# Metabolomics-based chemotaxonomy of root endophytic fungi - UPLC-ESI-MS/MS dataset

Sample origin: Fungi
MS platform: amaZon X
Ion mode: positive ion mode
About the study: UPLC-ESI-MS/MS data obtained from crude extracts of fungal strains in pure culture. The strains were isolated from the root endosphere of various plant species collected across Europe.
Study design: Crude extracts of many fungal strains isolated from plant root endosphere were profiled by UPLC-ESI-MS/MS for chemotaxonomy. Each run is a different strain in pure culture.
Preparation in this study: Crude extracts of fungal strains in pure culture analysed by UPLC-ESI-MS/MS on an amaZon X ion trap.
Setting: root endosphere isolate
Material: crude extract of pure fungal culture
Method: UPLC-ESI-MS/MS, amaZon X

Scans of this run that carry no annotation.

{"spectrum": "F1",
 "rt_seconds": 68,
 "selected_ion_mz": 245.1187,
 "masses": [120.093, 131.001, 135.037, 147.053, 153.084, 159.075, 161.013, 163.145, 173.022, 186.223, 193.053, 200.991, 217.061, 225.111],
 "heights": [8413, 2396, 3186, 3723, 1418, 1415, 1709, 1943, 1707, 8296, 1545, 1632, 10000, 4951]}

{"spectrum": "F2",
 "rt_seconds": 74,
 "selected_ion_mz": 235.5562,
 "masses": [131.019, 139.013, 159.060, 161.134, 185.035, 189.047, 189.170, 191.127, 192.846, 193.135, 203.075, 207.174, 217.099, 220.006],
 "heights": [2993, 2367, 3545, 3923, 3459, 10000, 2429, 7593, 2122, 2896, 2605, 4727, 9087, 2397]}

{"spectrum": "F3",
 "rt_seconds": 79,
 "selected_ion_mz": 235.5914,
 "masses": [131.049, 139.104, 151.015, 157.150, 159.151, 161.056, 165.053, 175.090, 176.119, 185.083, 189.068, 191.120, 193.014, 217.078],
 "heights": [2832, 1085, 3113, 2522, 4849, 1687, 1167, 3401, 1265, 1974, 10000, 2460, 3196, 3474]}

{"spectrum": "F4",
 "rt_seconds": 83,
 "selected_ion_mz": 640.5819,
 "masses": [196.099, 197.099, 214.145, 314.165, 427.191, 428.226, 470.803, 527.256, 528.366, 577.032, 603.067, 603.988, 612.334, 620.945],
 "heights": [10000, 1039, 4534, 871, 1193, 762, 755, 3342, 1952, 861, 1803, 1652, 1313, 777]}

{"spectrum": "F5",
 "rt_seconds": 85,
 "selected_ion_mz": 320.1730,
 "masses": [161.968, 165.147, 165.949, 181.035, 189.978, 251.015, 272.128, 288.156, 290.108, 291.031, 300.010, 300.718, 303.197, 304.741],
 "heights": [2173, 1039, 572, 3425, 1630, 862, 483, 683, 10000, 755, 597, 619, 861, 609]}

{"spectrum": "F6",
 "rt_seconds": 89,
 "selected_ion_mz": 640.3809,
 "masses": [186.139, 196.122, 197.177, 214.111, 314.179, 315.162, 386.053, 427.248, 469.346, 527.284, 528.330, 612.376, 622.954, 630.329],
 "heights": [704, 10000, 1323, 4158, 511, 700, 515, 2551, 636, 4529, 688, 1106, 568, 732]}

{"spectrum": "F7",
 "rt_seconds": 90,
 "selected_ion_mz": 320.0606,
 "masses": [161.970, 165.027, 181.026, 251.076, 256.084, 271.985, 272.198, 273.059, 274.053, 287.007, 290.111, 290.976, 291.160, 300.960],
 "heights": [2365, 1576, 5786, 2072, 657, 736, 894, 566, 575, 539, 10000, 1044, 568, 894]}

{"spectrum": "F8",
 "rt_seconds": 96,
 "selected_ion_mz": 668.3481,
 "masses": [210.092, 214.087, 228.120, 541.195, 555.159, 556.244, 569.254, 582.823, 603.858, 606.049, 630.022, 630.933, 640.398, 668.354],
 "heights": [10000, 1282, 2321, 1326, 1144, 1259, 1209, 1046, 1247, 1243, 1152, 1120, 2910, 2350]}

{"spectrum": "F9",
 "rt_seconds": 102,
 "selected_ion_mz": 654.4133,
 "masses": [196.093, 210.143, 214.142, 228.075, 441.177, 485.211, 496.150, 500.893, 527.303, 541.298, 591.887, 607.884, 619.866, 626.284],
 "heights": [10000, 8770, 5742, 2866, 3291, 1522, 1414, 1565, 4272, 4446, 1885, 1389, 1428, 2905]}

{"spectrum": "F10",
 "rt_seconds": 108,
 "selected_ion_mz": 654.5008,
 "masses": [196.083, 210.115, 214.109, 228.060, 441.252, 494.805, 528.212, 541.295, 590.312, 591.472, 592.889, 618.932, 626.274, 635.187],
 "heights": [7988, 10000, 3840, 3193, 2389, 1088, 1229, 1869, 1368, 1109, 1241, 1272, 3584, 1580]}

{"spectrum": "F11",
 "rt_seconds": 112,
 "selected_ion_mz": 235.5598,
 "masses": [147.128, 151.071, 159.072, 170.928, 175.112, 176.112, 185.056, 189.023, 189.238, 191.141, 202.978, 216.222, 217.054, 219.964],
 "heights": [10000, 6548, 7417, 4243, 4595, 9180, 8237, 9014, 6328, 7622, 5142, 5972, 8979, 4734]}

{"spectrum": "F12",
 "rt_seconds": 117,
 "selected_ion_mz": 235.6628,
 "masses": [131.010, 157.027, 159.168, 165.069, 175.108, 175.976, 179.134, 184.988, 189.063, 189.835, 191.068, 203.044, 203.928, 217.050],
 "heights": [2983, 3406, 4370, 2800, 3572, 4019, 2974, 3254, 8398, 1985, 7104, 3074, 2108, 10000]}

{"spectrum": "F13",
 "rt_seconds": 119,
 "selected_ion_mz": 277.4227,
 "masses": [161.032, 179.022, 197.084, 201.147, 211.991, 215.866, 226.995, 232.983, 234.966, 238.834, 252.759, 257.162, 258.136, 259.176],
 "heights": [3242, 2957, 2410, 2258, 2341, 2896, 2207, 10000, 2230, 2152, 2362, 3701, 2412, 4868]}

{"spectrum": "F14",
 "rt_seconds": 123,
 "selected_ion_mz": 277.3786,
 "masses": [143.991, 217.058, 219.960, 233.023, 235.219, 241.108, 245.053, 245.866, 252.865, 254.909, 257.923, 259.068, 261.080, 261.899],
 "heights": [2177, 3445, 2605, 10000, 2598, 2440, 1802, 2053, 2600, 1884, 8467, 2656, 5063, 1575]}

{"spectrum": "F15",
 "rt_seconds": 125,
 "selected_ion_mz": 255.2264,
 "masses": [166.925, 177.065, 191.128, 193.002, 193.916, 195.020, 206.906, 209.064, 211.037, 219.186, 235.044, 236.144, 236.974, 239.046],
 "heights": [499, 315, 519, 10000, 349, 520, 241, 692, 2825, 535, 2465, 789, 1818, 349]}

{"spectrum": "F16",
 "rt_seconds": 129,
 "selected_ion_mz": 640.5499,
 "masses": [196.095, 197.050, 214.095, 427.245, 470.091, 513.010, 527.282, 528.203, 540.072, 546.022, 576.148, 605.114, 612.155, 613.267],
 "heights": [10000, 1683, 3286, 2029, 701, 709, 4883, 1225, 674, 684, 908, 1061, 1272, 787]}

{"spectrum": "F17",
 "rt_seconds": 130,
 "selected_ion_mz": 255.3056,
 "masses": [166.975, 193.019, 193.994, 207.081, 209.089, 209.266, 210.022, 211.006, 213.104, 219.131, 221.928, 235.005, 237.201, 239.010],
 "heights": [927, 10000, 378, 403, 1249, 315, 1103, 2407, 1122, 651, 275, 3691, 1279, 432]}

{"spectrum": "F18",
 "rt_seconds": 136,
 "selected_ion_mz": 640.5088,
 "masses": [185.960, 196.099, 214.101, 427.262, 527.342, 528.271, 530.140, 555.464, 585.272, 593.840, 603.015, 607.240, 612.347, 623.527],
 "heights": [903, 10000, 4463, 2769, 2396, 825, 676, 912, 652, 914, 1071, 674, 1621, 1226]}

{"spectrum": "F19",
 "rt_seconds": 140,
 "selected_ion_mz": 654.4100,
 "masses": [196.071, 210.084, 214.094, 228.103, 427.294, 441.272, 527.318, 541.190, 590.765, 609.464, 626.364, 639.746, 641.428, 644.336],
 "heights": [5239, 10000, 6333, 2031, 1613, 1503, 1664, 1855, 1332, 1393, 1741, 1697, 1418, 1710]}

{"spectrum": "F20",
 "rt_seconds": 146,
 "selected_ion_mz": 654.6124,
 "masses": [196.070, 210.098, 214.095, 228.138, 428.994, 441.217, 527.307, 541.280, 557.940, 590.032, 593.086, 626.426, 630.558, 651.999],
 "heights": [8833, 10000, 5732, 2930, 1658, 2988, 4011, 4390, 2139, 2017, 2233, 2109, 1833, 2316]}

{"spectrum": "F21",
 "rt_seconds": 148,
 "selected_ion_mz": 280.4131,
 "masses": [120.051, 123.016, 147.992, 153.012, 180.046, 181.016, 182.038, 231.069, 245.213, 248.139, 249.101, 252.020, 262.065, 263.167],
 "heights": [365, 237, 325, 1007, 10000, 385, 1271, 302, 282, 414, 314, 449, 637, 550]}

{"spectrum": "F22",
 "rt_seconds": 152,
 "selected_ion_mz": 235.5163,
 "masses": [119.074, 131.078, 158.843, 159.024, 160.052, 166.964, 175.099, 176.134, 185.010, 189.065, 191.083, 203.041, 207.059, 217.054],
 "heights": [2394, 3411, 1512, 2135, 1229, 1853, 4338, 1510, 2439, 10000, 4392, 2316, 1398, 3728]}

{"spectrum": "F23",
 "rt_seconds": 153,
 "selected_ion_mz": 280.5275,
 "masses": [120.001, 122.959, 148.007, 149.033, 152.996, 161.063, 180.014, 181.053, 182.030, 245.176, 248.070, 249.103, 252.140, 262.052],
 "heights": [335, 224, 366, 335, 1081, 258, 10000, 660, 1074, 292, 220, 439, 374, 709]}

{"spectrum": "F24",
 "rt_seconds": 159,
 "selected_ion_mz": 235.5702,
 "masses": [119.076, 131.055, 135.069, 147.021, 159.016, 165.049, 175.090, 176.041, 179.063, 184.988, 189.073, 191.067, 207.064, 217.026],
 "heights": [1771, 1721, 2128, 3076, 4753, 1581, 2510, 2571, 1632, 1451, 10000, 4243, 3899, 2325]}

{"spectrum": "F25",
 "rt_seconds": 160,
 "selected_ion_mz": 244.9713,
 "masses": [120.071, 131.030, 134.966, 136.929, 160.147, 161.108, 169.877, 186.172, 188.209, 200.959, 201.866, 215.082, 217.002, 227.072],
 "heights": [10000, 1019, 2363, 1954, 828, 813, 2220, 4819, 1272, 977, 745, 811, 4175, 1045]}

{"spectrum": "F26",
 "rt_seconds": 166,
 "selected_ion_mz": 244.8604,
 "masses": [120.044, 134.990, 147.053, 169.990, 172.174, 182.834, 186.190, 189.044, 199.982, 206.084, 214.978, 217.071, 226.096, 228.039],
 "heights": [4768, 2333, 1509, 1715, 1675, 1981, 5898, 1487, 1808, 1450, 1573, 10000, 2454, 3225]}

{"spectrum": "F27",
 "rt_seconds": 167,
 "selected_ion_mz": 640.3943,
 "masses": [196.104, 197.147, 214.051, 314.155, 427.218, 445.178, 527.237, 550.528, 577.151, 612.427, 613.241, 616.447, 621.883, 623.100],
 "heights": [10000, 1365, 4600, 1533, 2316, 1395, 6777, 1181, 1300, 2498, 2507, 1847, 1298, 1368]}

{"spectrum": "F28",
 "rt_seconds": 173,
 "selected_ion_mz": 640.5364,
 "masses": [186.129, 196.082, 197.118, 214.113, 427.168, 527.284, 528.179, 580.835, 592.837, 599.459, 603.032, 606.991, 612.179, 612.352],
 "heights": [1233, 10000, 812, 1906, 1400, 2198, 823, 1091, 1028, 786, 865, 756, 773, 871]}

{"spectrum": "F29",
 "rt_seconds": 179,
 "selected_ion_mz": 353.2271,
 "masses": [164.999, 214.946, 215.911, 252.010, 277.084, 284.979, 286.028, 291.042, 295.145, 320.995, 333.943, 334.129, 335.105, 337.000],
 "heights": [5264, 10000, 1296, 978, 659, 6519, 1267, 784, 795, 825, 2010, 1338, 1027, 685]}

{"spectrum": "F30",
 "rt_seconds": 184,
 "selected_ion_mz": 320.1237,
 "masses": [156.086, 161.971, 165.000, 180.978, 189.988, 251.027, 272.042, 279.935, 280.089, 287.998, 290.103, 291.097, 300.971, 301.988],
 "heights": [771, 3088, 1915, 3699, 1818, 1641, 1425, 957, 804, 1136, 10000, 2140, 1115, 1129]}

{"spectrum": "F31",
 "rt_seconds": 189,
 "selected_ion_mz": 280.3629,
 "masses": [120.068, 148.011, 150.063, 152.996, 154.018, 180.027, 181.005, 182.010, 230.076, 238.013, 249.126, 255.928, 261.051, 263.188],
 "heights": [490, 473, 571, 1353, 443, 10000, 804, 1002, 430, 761, 453, 1315, 449, 475]}

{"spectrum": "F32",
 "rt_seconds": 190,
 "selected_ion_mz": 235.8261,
 "masses": [146.996, 157.116, 159.112, 163.102, 165.078, 175.082, 176.021, 180.112, 185.091, 189.097, 189.983, 191.068, 192.972, 217.031],
 "heights": [1954, 3206, 4453, 1605, 1636, 3208, 1929, 1604, 4094, 8994, 2961, 10000, 1841, 5854]}

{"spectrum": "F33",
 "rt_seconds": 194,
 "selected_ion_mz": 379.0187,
 "masses": [159.073, 171.166, 207.027, 225.024, 251.123, 252.101, 293.225, 307.171, 315.990, 359.070, 360.062, 361.046, 362.141, 365.900],
 "heights": [3855, 3752, 10000, 7583, 3770, 3616, 3186, 2430, 2839, 3232, 3979, 3728, 2690, 2346]}

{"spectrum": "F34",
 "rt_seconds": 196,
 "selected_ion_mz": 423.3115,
 "masses": [239.078, 294.147, 303.138, 316.147, 323.995, 361.102, 376.058, 378.023, 379.101, 380.060, 381.130, 386.136, 404.082, 405.043],
 "heights": [6758, 5391, 8228, 6763, 6558, 6802, 10000, 5933, 7012, 5439, 6230, 7139, 7661, 7520]}

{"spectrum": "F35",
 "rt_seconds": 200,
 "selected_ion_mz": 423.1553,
 "masses": [171.150, 327.085, 360.948, 376.921, 378.153, 379.194, 380.021, 403.775, 404.034, 404.845, 405.197, 405.450, 406.105, 407.299],
 "heights": [4587, 4226, 3455, 3176, 3611, 4001, 3325, 3467, 8906, 3147, 10000, 3352, 5796, 4399]}

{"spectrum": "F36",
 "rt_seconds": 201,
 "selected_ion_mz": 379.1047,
 "masses": [157.092, 159.076, 193.063, 195.001, 206.992, 224.969, 252.128, 253.113, 293.067, 315.130, 359.134, 359.954, 361.043, 365.991],
 "heights": [3650, 3225, 2477, 5137, 10000, 2981, 4153, 3464, 1942, 2272, 2205, 2174, 2627, 2139]}

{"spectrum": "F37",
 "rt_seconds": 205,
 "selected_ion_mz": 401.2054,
 "masses": [133.045, 134.057, 145.069, 163.084, 176.985, 189.030, 195.041, 207.009, 251.116, 295.125, 313.170, 339.122, 357.156, 383.189],
 "heights": [10000, 1656, 5176, 1366, 3220, 2161, 2423, 2319, 1965, 4370, 6436, 1935, 5957, 1833]}

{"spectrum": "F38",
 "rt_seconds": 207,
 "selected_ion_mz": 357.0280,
 "masses": [133.048, 145.053, 165.024, 189.024, 195.004, 207.077, 217.001, 251.079, 265.087, 269.113, 286.954, 313.086, 337.195, 339.163],
 "heights": [10000, 4907, 1544, 1971, 1951, 2805, 4187, 3833, 1376, 1755, 3091, 2413, 2590, 4121]}

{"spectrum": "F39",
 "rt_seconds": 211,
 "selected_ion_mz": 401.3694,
 "masses": [133.084, 145.042, 163.094, 177.044, 189.036, 195.070, 207.014, 239.079, 251.093, 295.121, 313.123, 339.075, 357.131, 383.120],
 "heights": [10000, 5845, 1475, 3127, 3513, 3179, 2620, 1267, 4656, 4421, 5220, 1131, 6147, 2920]}

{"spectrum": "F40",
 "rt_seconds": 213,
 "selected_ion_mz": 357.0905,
 "masses": [133.079, 145.030, 151.083, 177.030, 188.968, 195.035, 207.082, 216.980, 251.056, 269.076, 287.001, 337.042, 338.255, 339.229],
 "heights": [10000, 7588, 2257, 2805, 3594, 2351, 2886, 4917, 5049, 3203, 5234, 2668, 2642, 3713]}

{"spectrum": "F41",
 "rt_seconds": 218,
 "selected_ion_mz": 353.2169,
 "masses": [165.049, 198.929, 214.927, 222.930, 238.045, 285.011, 286.049, 290.836, 295.178, 307.125, 320.964, 334.120, 335.049, 336.026],
 "heights": [5078, 989, 10000, 1647, 4514, 7480, 1877, 1006, 969, 994, 2585, 2971, 2759, 1769]}

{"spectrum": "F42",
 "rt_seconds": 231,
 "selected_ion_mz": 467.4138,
 "masses": [287.078, 335.057, 337.116, 360.866, 392.053, 403.084, 405.226, 423.135, 424.147, 424.305, 430.147, 448.206, 449.295, 450.398],
 "heights": [2898, 1941, 1587, 1844, 1866, 1719, 2308, 10000, 1433, 1899, 1442, 7158, 2365, 2556]}

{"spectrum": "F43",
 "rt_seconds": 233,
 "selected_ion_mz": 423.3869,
 "masses": [195.053, 208.959, 216.983, 239.036, 303.241, 342.084, 359.054, 379.143, 402.053, 403.148, 404.056, 405.293, 405.937, 409.866],
 "heights": [2517, 2766, 3735, 4783, 3000, 2573, 2747, 10000, 2542, 4890, 8560, 9131, 2947, 9312]}

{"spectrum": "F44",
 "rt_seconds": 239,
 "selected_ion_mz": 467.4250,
 "masses": [152.897, 222.844, 229.029, 274.010, 299.959, 313.928, 361.136, 379.938, 381.053, 405.113, 423.272, 424.148, 441.367, 449.896],
 "heights": [3208, 2825, 2317, 4739, 5034, 5952, 5498, 2159, 5093, 7256, 4817, 10000, 3215, 2130]}

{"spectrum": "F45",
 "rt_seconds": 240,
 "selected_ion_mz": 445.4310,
 "masses": [133.092, 145.072, 177.044, 188.975, 194.996, 207.070, 215.079, 239.100, 251.091, 295.068, 339.069, 357.132, 401.192, 427.140],
 "heights": [10000, 3650, 4380, 2939, 3484, 2607, 4878, 3054, 6050, 4023, 2673, 4180, 7056, 2267]}

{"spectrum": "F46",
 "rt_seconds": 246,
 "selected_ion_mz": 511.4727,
 "masses": [214.022, 257.116, 303.053, 335.147, 361.163, 405.190, 422.961, 423.290, 449.106, 450.241, 466.347, 467.123, 468.209, 493.366],
 "heights": [6411, 2067, 3425, 2681, 5127, 3508, 5327, 3748, 3789, 1967, 2222, 10000, 2380, 6035]}

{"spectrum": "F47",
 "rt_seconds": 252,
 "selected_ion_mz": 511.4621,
 "masses": [156.115, 242.928, 258.959, 305.210, 317.159, 405.201, 408.929, 423.208, 449.170, 451.209, 467.196, 481.678, 494.127, 504.304],
 "heights": [850, 1218, 1384, 877, 1499, 1444, 982, 4285, 1348, 1043, 10000, 820, 2363, 895]}

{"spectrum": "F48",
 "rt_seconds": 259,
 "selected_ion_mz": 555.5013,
 "masses": [306.116, 317.053, 361.147, 382.928, 405.092, 405.268, 449.136, 467.171, 491.178, 493.249, 511.217, 512.390, 536.865, 537.175],
 "heights": [1234, 1085, 836, 906, 851, 1210, 1426, 792, 980, 2642, 10000, 652, 621, 1270]}

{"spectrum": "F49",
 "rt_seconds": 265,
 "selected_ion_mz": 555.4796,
 "masses": [289.991, 335.101, 379.182, 405.241, 435.837, 467.249, 493.131, 495.053, 511.207, 513.053, 518.244, 520.835, 525.209, 537.211],
 "heights": [2575, 7085, 2958, 3174, 2424, 3652, 8441, 3185, 10000, 2236, 3126, 2415, 3388, 2329]}

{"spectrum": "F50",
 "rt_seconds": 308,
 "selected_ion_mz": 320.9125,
 "masses": [151.007, 206.985, 215.002, 221.069, 242.960, 256.986, 259.042, 271.000, 271.974, 275.076, 288.102, 289.017, 290.062, 302.986],
 "heights": [2615, 1023, 718, 677, 1053, 518, 732, 10000, 1259, 663, 1041, 9937, 1555, 2380]}

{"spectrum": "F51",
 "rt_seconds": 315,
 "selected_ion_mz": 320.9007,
 "masses": [151.052, 190.043, 191.054, 207.013, 221.061, 243.008, 257.018, 259.066, 271.032, 271.984, 288.016, 289.009, 290.059, 303.013],
 "heights": [1796, 1312, 742, 1569, 797, 988, 1088, 879, 10000, 816, 808, 9478, 2347, 3633]}

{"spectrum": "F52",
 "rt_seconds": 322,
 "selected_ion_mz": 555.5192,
 "masses": [256.955, 258.967, 260.184, 317.042, 359.071, 405.182, 472.752, 491.133, 492.182, 493.108, 511.198, 520.265, 537.178, 538.201],
 "heights": [9521, 10000, 2698, 2329, 2529, 2544, 2283, 2166, 2407, 5264, 7808, 3406, 4390, 4153]}

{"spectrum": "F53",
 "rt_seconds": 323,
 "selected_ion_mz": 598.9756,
 "masses": [261.032, 262.057, 279.099, 342.992, 359.078, 361.110, 362.001, 437.069, 511.190, 537.165, 555.219, 579.243, 580.264, 581.009],
 "heights": [10000, 2242, 1350, 2106, 2798, 2651, 1348, 1362, 1932, 2830, 5054, 3948, 4631, 2537]}

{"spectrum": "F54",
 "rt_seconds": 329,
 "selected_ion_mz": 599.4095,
 "masses": [259.056, 261.084, 278.042, 361.146, 375.053, 423.168, 493.282, 536.951, 553.164, 555.186, 556.272, 580.028, 580.244, 581.122],
 "heights": [2819, 3647, 3282, 3583, 2160, 2634, 3603, 2154, 2291, 10000, 2687, 2539, 3305, 5587]}

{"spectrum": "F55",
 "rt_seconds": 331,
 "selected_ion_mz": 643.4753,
 "masses": [504.090, 517.025, 519.019, 532.039, 571.030, 572.039, 578.010, 587.994, 606.003, 607.022, 608.021, 623.095, 624.038, 625.012],
 "heights": [1664, 2264, 1786, 3648, 7232, 2107, 1726, 1499, 5567, 7568, 1890, 1954, 10000, 4848]}

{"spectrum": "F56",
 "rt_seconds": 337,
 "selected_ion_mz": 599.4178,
 "masses": [259.018, 260.958, 361.149, 362.005, 529.061, 537.231, 538.109, 555.253, 556.265, 563.048, 580.202, 580.865, 581.078, 582.190],
 "heights": [3287, 3749, 3118, 6376, 2199, 4723, 2216, 10000, 2322, 4484, 2202, 1954, 3709, 5967]}

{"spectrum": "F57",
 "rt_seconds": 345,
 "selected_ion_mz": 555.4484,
 "masses": [259.055, 261.062, 316.945, 419.053, 446.897, 461.979, 465.075, 493.030, 511.216, 517.161, 518.929, 529.927, 536.216, 537.333],
 "heights": [4629, 4353, 3015, 2428, 3210, 2583, 2620, 3274, 10000, 3296, 3184, 2810, 2683, 2810]}

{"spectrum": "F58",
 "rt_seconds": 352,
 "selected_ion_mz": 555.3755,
 "masses": [248.067, 259.060, 342.966, 429.124, 467.168, 469.132, 480.460, 493.087, 511.080, 511.363, 512.334, 516.212, 537.212, 538.316],
 "heights": [5298, 6712, 4971, 4490, 6865, 4894, 4923, 7981, 7827, 10000, 4660, 4929, 7846, 4869]}

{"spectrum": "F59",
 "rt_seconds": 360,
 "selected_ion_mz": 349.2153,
 "masses": [159.024, 160.039, 171.010, 175.015, 186.985, 187.997, 203.025, 293.027, 303.034, 303.976, 321.023, 322.070, 331.014, 332.005],
 "heights": [1078, 414, 942, 1281, 3540, 401, 489, 358, 2266, 781, 2766, 604, 10000, 2443]}

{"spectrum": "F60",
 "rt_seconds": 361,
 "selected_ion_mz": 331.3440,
 "masses": [130.022, 213.969, 231.100, 247.034, 248.041, 275.010, 275.941, 286.980, 287.988, 289.009, 303.027, 303.993, 313.149, 314.109],
 "heights": [178, 331, 544, 577, 191, 1539, 231, 648, 300, 949, 10000, 1512, 1022, 648]}
